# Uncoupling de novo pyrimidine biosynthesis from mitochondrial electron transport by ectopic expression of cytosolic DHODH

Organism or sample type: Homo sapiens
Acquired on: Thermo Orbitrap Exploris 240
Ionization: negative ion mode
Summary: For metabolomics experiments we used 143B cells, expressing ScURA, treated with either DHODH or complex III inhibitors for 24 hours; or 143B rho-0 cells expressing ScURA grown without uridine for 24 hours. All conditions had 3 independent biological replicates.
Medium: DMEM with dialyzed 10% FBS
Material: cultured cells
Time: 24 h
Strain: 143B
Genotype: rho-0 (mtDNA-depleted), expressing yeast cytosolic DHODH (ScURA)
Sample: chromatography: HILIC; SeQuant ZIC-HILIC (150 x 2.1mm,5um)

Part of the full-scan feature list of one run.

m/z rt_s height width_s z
87.009 22 2.4e5 35 -
118.993 22 1.2e5 5 -
71.014 23 1.8e5 21 -
311.169 23 1.5e5 9 -
97.030 23 1.2e5 4 -
60.990 24 4.2e5 7 -
143.071 24 2.5e5 32 -
81.046 24 2.0e5 6 -
237.134 24 1.9e5 8 -
99.009 25 1.8e5 8 -
99.045 25 1.6e5 6 -
157.087 26 3.0e5 8 -
96.009 26 2.2e5 7 -
102.064 27 2.0e5 8 -
199.134 27 1.8e5 18 -
168.050 27 1.5e5 8 -
166.994 28 2.0e5 10 -
285.271 28 1.7e5 17 -
73.030 29 6.8e5 36 -
226.862 29 5.0e5 14 -
131.035 29 1.4e5 6 -
140.978 30 1.7e5 11 -
91.022 31 9.9e5 37 -
60.986 31 7.2e5 6 -
213.150 31 1.7e5 12 -
244.906 31 1.6e5 5 -
377.982 31 1.5e5 10 -
235.121 33 2.1e5 13 -
205.160 33 1.5e5 7 -
299.026 34 1.7e5 7 -
129.092 34 1.4e5 5 -
239.140 35 7.5e5 21 -
185.155 35 2.4e5 20 -
121.029 35 1.8e5 11 -
96.009 35 1.6e5 6 -
170.997 35 1.0e5 8 -
84.009 36 2.5e5 28 -
297.243 37 2.9e5 17 -
269.249 37 2.1e5 12 -
311.169 38 1.7e5 7 -
339.199 38 1.5e5 11 -
68.996 38 2.9e5 34 -
113.024 38 1.2e5 11 -
101.024 39 3.9e5 15 -
60.009 39 2.8e5 29 -
224.916 40 1.3e5 8 -
74.025 41 2.7e5 33 -
115.076 41 2.1e5 18 -
157.087 41 2.0e5 10 -
185.118 42 2.6e5 37 -
114.020 42 1.6e5 9 -
162.960 44 3.6e5 33 -
206.950 44 1.6e5 15 -
80.965 45 5.3e5 33 -
96.009 45 1.7e5 8 -
377.982 48 1.8e5 15 -
167.058 48 1.5e5 8 -
237.134 50 2.1e5 8 -
226.863 51 5.3e5 9 -
169.098 55 2.4e5 39 -
80.012 56 1.9e5 8 -
143.108 57 1.9e5 20 -
61.003 57 1.6e5 5 -
60.968 57 1.4e5 9 -
60.986 58 6.7e5 21 -
206.047 58 4.3e5 13 -
166.994 58 1.3e5 9 -
61.000 59 6.5e5 10 -
293.176 59 3.0e5 41 -
290.029 59 2.3e5 12 -
430.993 59 2.2e5 18 -
836.545 64 1.0e6 5 1
760.513 64 9.9e5 6 -
865.503 64 9.5e5 6 1
834.528 64 9.1e5 7 -
819.519 64 8.6e5 7 1
786.529 64 8.2e5 5 1
788.545 64 6.8e5 5 1
810.528 64 5.5e5 5 1
462.256 64 3.6e5 4 -
808.512 64 3.1e5 4 -
758.497 64 2.8e5 11 -
115.004 64 2.0e5 10 -
764.526 65 1.2e6 14 1
387.155 65 1.0e6 7 -
861.550 65 9.6e5 6 1
766.540 65 8.3e5 10 1
835.533 65 8.3e5 7 -
833.518 65 7.0e5 5 -
430.263 65 6.8e5 8 -
857.518 65 6.4e5 7 1
535.283 65 6.1e5 6 -
859.533 65 5.1e5 5 -
719.486 65 3.8e5 4 -
773.533 65 3.4e5 12 -
791.543 65 3.2e5 7 -
465.304 65 3.2e5 13 -
763.511 65 2.6e5 6 -
441.203 66 1.2e6 6 1
844.571 66 1.1e6 19 -
